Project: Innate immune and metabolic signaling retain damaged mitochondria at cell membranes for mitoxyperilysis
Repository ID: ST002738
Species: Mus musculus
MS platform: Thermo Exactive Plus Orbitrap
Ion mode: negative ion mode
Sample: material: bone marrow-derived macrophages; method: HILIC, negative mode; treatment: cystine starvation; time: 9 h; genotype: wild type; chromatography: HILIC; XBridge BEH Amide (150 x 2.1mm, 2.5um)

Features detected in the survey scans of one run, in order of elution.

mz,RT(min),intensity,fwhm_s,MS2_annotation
298.9428,2.11,1.7e7,10,
188.9863,2.20,1.3e6,12,C6H5O5S-
187.0070,2.28,1.4e7,12,
265.1476,2.28,5.2e6,10,
172.9914,2.28,3.0e6,15,C6H6O4S [M-H]-
293.1790,2.28,1.2e6,10,
168.9894,2.32,5.4e6,12,
212.9792,2.32,1.5e6,12,
465.3042,2.36,2.0e6,10,
200.9994,2.41,2.3e6,13,C5H10ClO4S-
126.9051,2.41,1.8e6,18,
273.1269,2.41,1.4e6,18,
165.0227,2.49,9.7e6,15,C5H9O4S-
212.0023,2.49,1.5e6,15,
339.2000,2.57,1.4e6,15,
325.1843,2.61,3.1e6,15,
82.9539,2.61,1.1e6,23,
311.1686,2.66,3.6e6,13,
297.1529,2.70,1.9e6,15,
112.9856,2.74,5.1e6,18,
68.9953,2.74,1.4e6,18,
307.0974,3.16,9.4e7,15,C19H15O4-
110.9757,3.20,1.3e7,25,
250.1447,3.40,1.0e7,10,
233.1545,3.78,2.5e6,10,
205.1597,3.86,3.5e6,10,
61.9878,4.44,9.6e7,52,
165.0557,4.44,3.2e6,15,
207.0121,4.48,2.3e6,10,C10H7O3S-
283.1103,4.48,2.0e6,7,
202.0544,4.48,1.2e6,7,C8H12NO3S-
188.0387,4.52,2.8e6,8,C7H10NO3S-
171.0122,4.56,3.4e6,10,
165.0409,4.56,1.1e6,13,
152.9864,4.64,1.1e6,15,
473.2180,4.69,1.1e6,10,
388.2528,4.73,1.2e6,10,
283.2641,4.77,1.1e7,18,
255.2328,4.85,2.1e7,18,
114.9363,4.85,1.2e6,303,
114.0197,5.06,1.5e6,10,
80.9165,5.19,3.3e8,9,
78.9186,5.19,3.2e8,9,
185.1183,5.19,4.1e6,7,
129.0558,5.22,1.4e8,7,
149.0609,5.22,1.1e8,7,
121.0296,5.22,8.9e7,7,
510.2916,5.22,7.4e7,7,
165.0558,5.22,6.7e7,7,
157.1234,5.22,3.0e7,9,C9H17O2-
94.9808,5.22,3.0e7,9,
115.0401,5.22,2.1e7,9,
171.1391,5.22,1.4e7,9,
773.5376,5.22,1.4e7,9,
115.0765,5.22,9.3e6,9,
169.9918,5.22,6.7e6,12,
143.1078,5.22,6.5e6,9,C8H15O2-
508.2758,5.22,5.8e6,7,
171.1027,5.22,5.6e6,9,
201.1133,5.22,5.5e6,9,
482.2604,5.22,5.0e6,7,
159.1027,5.22,4.9e6,7,
173.1184,5.22,4.9e6,7,
73.0291,5.22,4.4e6,7,
157.0871,5.22,4.2e6,9,
180.0337,5.22,3.7e6,7,
286.1844,5.22,3.6e6,7,
125.0244,5.22,3.5e6,16,
271.2277,5.22,3.4e6,7,
484.2759,5.22,3.1e6,7,
512.3071,5.22,3.0e6,7,
209.1546,5.22,2.9e6,7,
301.1656,5.22,2.6e6,9,
187.0976,5.22,2.6e6,7,
819.5210,5.22,2.6e6,9,
185.0820,5.22,2.4e6,9,
216.9812,5.22,2.3e6,9,
179.0714,5.22,2.2e6,9,
101.0608,5.22,2.1e6,9,
463.2646,5.22,2.1e6,9,
87.0450,5.22,2.0e6,9,
299.2591,5.22,2.0e6,7,
159.0663,5.22,1.9e6,11,
169.0871,5.22,1.9e6,9,
267.0906,5.22,1.7e6,7,
217.1080,5.22,1.5e6,9,
269.1389,5.22,1.4e6,9,
199.0975,5.22,1.3e6,9,
297.2435,5.22,1.2e6,7,
269.2119,5.22,1.1e6,9,
885.5534,5.26,1.0e8,7,
883.5383,5.26,4.4e7,7,
857.5231,5.26,1.6e7,7,
131.0714,5.26,1.4e7,9,C6H11O3-
255.2329,5.26,1.1e7,16,
116.9286,5.26,1.0e7,26,
333.1110,5.26,3.7e6,9,
137.0245,5.26,3.3e6,11,
85.0293,5.26,3.1e6,26,
87.0086,5.26,2.9e6,14,
